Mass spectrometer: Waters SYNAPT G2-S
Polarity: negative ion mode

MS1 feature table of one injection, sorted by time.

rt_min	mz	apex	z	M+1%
4.69	712.956	4.1e3	1	27
4.69	538.956	3.6e3	-	-
4.69	786.957	3.2e3	-	-
4.71	366.942	2.4e4	1	11
4.71	386.092	6.5e3	-	-
4.71	486.893	3.5e3	-	-
4.73	225.088	1.1e4	1	12
4.73	226.072	1.0e4	1	11
4.73	188.986	1.0e4	1	9
4.73	353.071	4.4e3	-	-
4.73	320.082	3.8e3	-	-
4.76	284.089	2.2e4	1	13
4.76	502.995	4.0e3	1	24
4.76	393.051	3.5e3	-	-
4.76	362.104	3.4e3	-	-
4.77	266.151	2.0e4	1	16
4.77	240.036	7.0e3	-	-
4.77	217.119	3.9e3	-	-
4.79	503.033	1.3e4	1	24
4.79	579.064	5.2e3	-	-
4.79	379.081	4.8e3	1	14
4.79	773.016	4.1e3	1	40
4.79	216.088	3.6e3	-	-
4.81	653.065	1.8e4	1	28
4.81	246.008	5.0e3	-	-
4.81	220.028	4.9e3	-	-
4.81	181.061	3.4e3	-	-
4.81	140.071	3.1e3	-	-
4.83	123.044	1.2e4	-	-
4.83	259.028	1.1e4	-	-
4.83	266.070	6.6e3	-	-
4.83	268.974	5.7e3	-	-
4.83	270.045	5.1e3	-	-
4.83	425.114	4.6e3	1	23
4.84	545.006	1.2e4	1	25
4.84	284.125	7.2e3	1	16
4.84	293.078	5.3e3	-	-
4.84	289.141	4.2e3	-	-
4.84	195.066	4.2e3	-	-
4.84	288.055	3.4e3	-	-
4.84	497.979	3.3e3	-	-
4.86	203.002	2.2e4	-	-
4.86	532.949	1.8e4	1	19
4.86	227.997	1.6e4	1	12
4.86	208.064	9.5e3	-	-
4.86	108.021	8.2e3	-	-
4.86	376.072	7.0e3	1	24
4.86	288.019	6.7e3	1	21
4.86	285.019	4.5e3	-	-
4.88	241.035	1.4e4	1	14
4.88	350.002	1.2e4	1	14
4.88	262.987	8.9e3	1	12
4.88	473.980	4.9e3	-	-
4.88	666.974	3.9e3	-	-
4.88	817.006	3.2e3	-	-
4.90	203.997	1.9e4	1	14
4.90	245.013	1.8e4	1	14
4.90	501.975	1.0e4	-	-
4.90	502.976	6.7e3	1	28
4.90	124.040	6.5e3	-	-
4.90	562.997	5.3e3	-	-
4.90	339.076	4.4e3	-	-
4.90	197.045	4.2e3	-	-
4.90	253.039	3.6e3	-	-
4.90	248.023	3.4e3	-	-
4.91	577.069	2.0e4	1	24
4.91	396.990	1.8e4	1	14
4.91	197.082	1.4e4	-	-
4.91	636.998	5.3e3	-	-
4.91	223.028	4.2e3	-	-
4.91	697.021	3.2e3	-	-
4.93	457.026	2.5e4	1	20
4.93	152.035	1.7e4	1	9
4.93	336.968	1.4e4	1	9
4.93	472.002	1.1e4	-	-
4.93	532.024	9.2e3	-	-
4.93	533.023	8.4e3	1	30
4.93	473.002	6.2e3	-	-
4.93	182.057	5.9e3	1	12
4.93	413.000	3.7e3	-	-
4.93	473.022	3.5e3	-	-
4.95	598.090	1.3e4	1	28
4.95	458.112	1.3e4	1	18
4.95	518.133	7.7e3	-	-
4.95	620.072	7.2e3	1	29
4.95	680.094	5.0e3	-	-
4.95	359.057	4.7e3	-	-
4.95	658.112	3.6e3	1	47
4.95	286.091	3.1e3	-	-
4.96	338.054	3.0e4	1	11
4.96	402.045	2.5e4	1	19
4.96	471.005	2.5e4	-	-
4.96	150.055	2.1e4	1	10
4.96	531.027	1.5e4	-	-
4.96	500.014	1.1e4	1	28
4.96	488.049	8.0e3	1	23
4.96	238.075	7.1e3	-	-
4.96	521.996	6.5e3	1	23
4.96	371.056	3.9e3	-	-
4.96	643.140	3.7e3	-	-
